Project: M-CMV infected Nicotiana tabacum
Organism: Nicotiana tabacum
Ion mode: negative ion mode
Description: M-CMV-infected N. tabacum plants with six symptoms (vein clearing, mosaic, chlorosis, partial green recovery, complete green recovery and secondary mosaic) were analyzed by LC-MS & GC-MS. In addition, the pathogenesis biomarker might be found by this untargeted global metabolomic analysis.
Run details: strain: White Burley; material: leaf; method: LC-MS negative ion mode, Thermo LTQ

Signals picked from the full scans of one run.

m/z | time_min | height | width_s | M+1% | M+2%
350.7 | 5.18 | 2.0e3 | 2 | - | -
902.7 | 5.18 | 1.1e3 | 3 | - | -
435.3 | 5.18 | 1.0e3 | 8 | - | -
460.6 | 5.18 | 8.4e2 | 9 | - | -
850.6 | 5.18 | 8.3e2 | 7 | - | -
512.8 | 5.18 | 7.0e2 | 5 | - | -
268.3 | 5.19 | 5.9e3 | 2 | - | -
613.4 | 5.19 | 3.6e3 | 3 | - | -
885.1 | 5.19 | 2.4e3 | 6 | - | -
773.5 | 5.19 | 2.3e3 | 2 | - | -
362.6 | 5.19 | 2.2e3 | 5 | - | -
629.4 | 5.19 | 1.9e3 | 6 | 49 | -
418.5 | 5.19 | 1.4e3 | 19 | - | -
364.2 | 5.19 | 1.4e3 | 5 | - | -
388.6 | 5.19 | 1.3e3 | 3 | - | -
420.6 | 5.19 | 1.3e3 | 7 | - | -
689.4 | 5.19 | 1.3e3 | 4 | - | -
824.7 | 5.19 | 9.2e2 | 3 | - | -
615.4 | 5.19 | 8.2e2 | 5 | - | -
735.0 | 5.19 | 7.4e2 | 5 | - | -
394.1 | 5.20 | 1.6e3 | 5 | - | -
550.7 | 5.20 | 1.2e3 | 2 | - | -
546.6 | 5.20 | 9.9e2 | 5 | - | -
649.5 | 5.20 | 9.4e2 | 11 | - | -
452.6 | 5.20 | 9.2e2 | 7 | - | -
140.1 | 5.20 | 9.1e2 | 8 | - | -
712.6 | 5.20 | 9.1e2 | 4 | - | -
972.7 | 5.20 | 9.0e2 | 3 | - | -
822.4 | 5.20 | 8.9e2 | 11 | - | -
88.2 | 5.21 | 5.6e3 | 4 | - | -
356.9 | 5.21 | 3.1e3 | 5 | - | -
921.6 | 5.21 | 2.8e3 | 2 | 31 | -
396.4 | 5.21 | 2.1e3 | 3 | - | -
523.5 | 5.21 | 1.3e3 | 3 | - | -
430.4 | 5.21 | 1.3e3 | 8 | - | -
715.4 | 5.21 | 9.9e2 | 2 | - | -
638.9 | 5.21 | 8.2e2 | 5 | - | -
264.3 | 5.21 | 5.6e3 | 3 | - | -
317.4 | 5.21 | 4.2e3 | 6 | - | -
455.7 | 5.21 | 4.1e3 | 2 | - | -
351.3 | 5.21 | 2.6e3 | 13 | - | -
387.0 | 5.21 | 2.5e3 | 3 | - | -
175.1 | 5.21 | 2.2e3 | 13 | - | -
290.3 | 5.21 | 2.0e3 | 2 | - | -
194.3 | 5.21 | 2.0e3 | 2 | - | -
454.6 | 5.21 | 1.9e3 | 2 | - | -
474.5 | 5.21 | 1.5e3 | 2 | - | -
376.6 | 5.21 | 1.4e3 | 6 | - | -
266.5 | 5.21 | 1.4e3 | 6 | - | -
453.5 | 5.21 | 1.4e3 | 6 | - | -
928.8 | 5.21 | 1.3e3 | 3 | - | -
659.7 | 5.21 | 1.2e3 | 2 | - | -
581.3 | 5.21 | 1.2e3 | 5 | - | -
932.0 | 5.21 | 1.1e3 | 5 | - | -
797.4 | 5.21 | 1.0e3 | 3 | - | -
713.4 | 5.21 | 9.7e2 | 13 | - | -
515.4 | 5.21 | 8.8e2 | 6 | - | -
507.3 | 5.21 | 8.8e2 | 3 | - | -
757.7 | 5.21 | 7.3e2 | 4 | - | -
395.3 | 5.22 | 4.2e3 | 2 | - | -
697.4 | 5.22 | 3.0e3 | 3 | - | -
373.3 | 5.22 | 2.1e3 | 6 | - | -
743.5 | 5.22 | 2.1e3 | 12 | 72 | -
407.3 | 5.22 | 2.0e3 | 6 | - | -
460.4 | 5.22 | 1.8e3 | 3 | - | -
679.2 | 5.22 | 1.3e3 | 5 | - | -
789.6 | 5.22 | 1.0e3 | 4 | - | -
803.8 | 5.22 | 9.8e2 | 10 | - | -
471.3 | 5.22 | 9.7e2 | 7 | - | -
388.3 | 5.22 | 9.1e2 | 7 | - | -
582.5 | 5.22 | 8.8e2 | 2 | - | -
707.2 | 5.22 | 8.4e2 | 2 | - | -
176.1 | 5.22 | 8.0e2 | 22 | - | -
318.6 | 5.23 | 5.2e3 | 7 | - | -
320.5 | 5.23 | 4.7e3 | 2 | - | -
301.3 | 5.23 | 2.7e3 | 4 | - | -
364.6 | 5.23 | 2.4e3 | 3 | - | -
695.5 | 5.23 | 2.3e3 | 5 | 51 | -
831.7 | 5.23 | 1.8e3 | 5 | - | -
843.7 | 5.23 | 1.2e3 | 13 | - | -
655.2 | 5.23 | 1.2e3 | 7 | - | -
289.3 | 5.23 | 1.1e3 | 5 | - | -
521.0 | 5.23 | 1.1e3 | 3 | - | -
341.4 | 5.24 | 6.1e3 | 5 | - | -
391.3 | 5.24 | 3.3e3 | 2 | - | -
862.5 | 5.24 | 2.4e3 | 7 | - | -
467.4 | 5.24 | 1.4e3 | 5 | - | -
423.3 | 5.24 | 1.2e3 | 4 | - | -
690.5 | 5.24 | 1.2e3 | 6 | - | -
825.1 | 5.24 | 1.1e3 | 5 | - | -
643.1 | 5.24 | 5.6e3 | 1 | - | -
551.2 | 5.24 | 5.0e3 | 2 | 27 | -
859.3 | 5.24 | 3.7e3 | 6 | - | -
537.3 | 5.24 | 3.0e3 | 3 | - | -
596.5 | 5.24 | 2.8e3 | 2 | - | -
657.3 | 5.24 | 2.8e3 | 2 | - | -
684.0 | 5.24 | 2.5e3 | 2 | - | -
369.3 | 5.24 | 2.2e3 | 2 | - | -
659.4 | 5.24 | 2.2e3 | 3 | 54 | -
727.2 | 5.24 | 1.6e3 | 6 | - | -
342.7 | 5.24 | 1.4e3 | 6 | - | -
680.9 | 5.24 | 1.4e3 | 4 | - | -
919.5 | 5.24 | 9.3e2 | 6 | - | -
514.6 | 5.24 | 7.7e2 | 7 | - | -
221.3 | 5.25 | 4.1e3 | 2 | - | -
393.1 | 5.25 | 3.9e3 | 4 | - | -
832.6 | 5.25 | 3.2e3 | 3 | - | -
667.2 | 5.25 | 2.5e3 | 9 | 61 | -
220.4 | 5.25 | 1.5e3 | 8 | - | -
402.2 | 5.25 | 1.3e3 | 11 | - | -
462.5 | 5.25 | 9.0e2 | 4 | - | -
698.5 | 5.26 | 6.1e3 | 3 | - | -
741.5 | 5.26 | 3.4e3 | 12 | - | -
211.2 | 5.26 | 2.1e3 | 9 | - | -
336.4 | 5.26 | 1.8e3 | 4 | - | -
860.7 | 5.26 | 1.6e3 | 3 | - | -
804.7 | 5.26 | 1.5e3 | 3 | - | -
245.1 | 5.26 | 1.1e3 | 25 | - | -
557.6 | 5.26 | 1.1e3 | 3 | - | -
565.5 | 5.26 | 8.6e2 | 3 | - | -
529.3 | 5.27 | 4.6e3 | 2 | 24 | -
675.3 | 5.27 | 3.1e3 | 4 | - | -
417.4 | 5.27 | 2.1e3 | 5 | - | -
506.6 | 5.27 | 1.5e3 | 4 | - | -
258.3 | 5.27 | 8.4e2 | 8 | - | -
424.8 | 5.27 | 7.9e2 | 4 | - | -
386.3 | 5.27 | 4.0e3 | 2 | - | -
912.5 | 5.27 | 2.3e3 | 5 | - | -
373.5 | 5.27 | 2.1e3 | 4 | - | -
128.1 | 5.27 | 2.0e3 | 16 | - | -
457.2 | 5.27 | 1.8e3 | 4 | - | -
661.8 | 5.27 | 1.2e3 | 4 | - | -
385.4 | 5.28 | 5.8e3 | 2 | - | -
338.3 | 5.28 | 3.2e3 | 2 | - | -
463.3 | 5.28 | 1.1e3 | 4 | - | -
507.6 | 5.28 | 1.1e3 | 4 | - | -
504.6 | 5.28 | 1.1e3 | 3 | - | -
607.4 | 5.28 | 8.8e2 | 4 | - | -
501.5 | 5.28 | 8.4e2 | 4 | - | -
437.4 | 5.28 | 8.3e2 | 7 | - | -
383.4 | 5.29 | 2.6e3 | 3 | - | -
580.2 | 5.29 | 2.5e3 | 2 | - | -
274.3 | 5.29 | 1.4e3 | 5 | - | -
954.6 | 5.29 | 1.3e3 | 7 | - | -
86.1 | 5.29 | 1.2e3 | 7 | - | -
897.4 | 5.29 | 1.2e3 | 7 | 66 | -
961.2 | 5.29 | 1.2e3 | 3 | - | -
442.6 | 5.29 | 9.1e2 | 3 | - | -
233.3 | 5.30 | 4.5e3 | 2 | - | -
846.4 | 5.30 | 2.8e3 | 9 | - | -
505.4 | 5.30 | 2.2e3 | 4 | - | -
394.9 | 5.30 | 1.9e3 | 3 | - | -
668.9 | 5.30 | 1.5e3 | 3 | - | -
725.8 | 5.30 | 1.5e3 | 5 | - | -
611.6 | 5.30 | 1.4e3 | 5 | - | -
212.1 | 5.30 | 1.2e3 | 3 | - | -
747.0 | 5.30 | 1.2e3 | 2 | - | -
376.6 | 5.30 | 1.0e3 | 3 | - | -
835.4 | 5.30 | 9.3e2 | 4 | - | -
204.5 | 5.30 | 9.2e2 | 4 | - | -
928.9 | 5.30 | 4.2e3 | 4 | - | -
380.8 | 5.30 | 3.5e3 | 4 | - | -
820.3 | 5.30 | 2.2e3 | 9 | 51 | -
941.4 | 5.30 | 1.7e3 | 8 | - | -
350.5 | 5.30 | 1.6e3 | 7 | - | -
930.8 | 5.30 | 1.4e3 | 5 | - | -
669.8 | 5.30 | 1.4e3 | 3 | - | -
709.2 | 5.30 | 1.3e3 | 3 | - | -
910.2 | 5.30 | 1.2e3 | 5 | - | -
275.3 | 5.30 | 1.0e3 | 4 | - | -
810.8 | 5.30 | 9.6e2 | 3 | - | -
625.8 | 5.30 | 9.4e2 | 2 | - | -
675.0 | 5.31 | 5.1e3 | 3 | - | -
657.2 | 5.31 | 5.0e3 | 2 | 52 | -
859.2 | 5.31 | 4.5e3 | 2 | - | -
355.2 | 5.31 | 4.3e3 | 2 | - | -
358.3 | 5.31 | 3.2e3 | 4 | - | -
597.4 | 5.31 | 3.1e3 | 4 | - | -
596.6 | 5.31 | 3.1e3 | 2 | - | -
742.6 | 5.31 | 2.9e3 | 11 | - | -
573.2 | 5.31 | 2.2e3 | 2 | - | -
628.8 | 5.31 | 2.1e3 | 4 | - | -
553.4 | 5.31 | 1.5e3 | 4 | - | -
694.5 | 5.31 | 1.4e3 | 5 | - | -
710.8 | 5.31 | 1.4e3 | 3 | - | -
523.4 | 5.31 | 1.0e3 | 4 | - | -
681.1 | 5.32 | 4.8e3 | 2 | 66 | -
285.4 | 5.32 | 4.7e3 | 3 | 27 | -
405.6 | 5.32 | 3.5e3 | 5 | - | -
740.9 | 5.32 | 3.4e3 | 3 | 69 | -
698.0 | 5.32 | 3.2e3 | 2 | - | -
933.2 | 5.32 | 2.9e3 | 3 | - | -
932.3 | 5.32 | 2.7e3 | 2 | - | -
967.1 | 5.32 | 2.1e3 | 3 | - | -
380.3 | 5.32 | 1.0e3 | 10 | - | -
864.4 | 5.32 | 9.2e2 | 5 | - | -
237.3 | 5.33 | 3.2e3 | 2 | - | -
371.5 | 5.33 | 2.1e3 | 3 | - | -
850.5 | 5.33 | 2.1e3 | 10 | - | -
261.2 | 5.33 | 1.2e3 | 12 | - | -
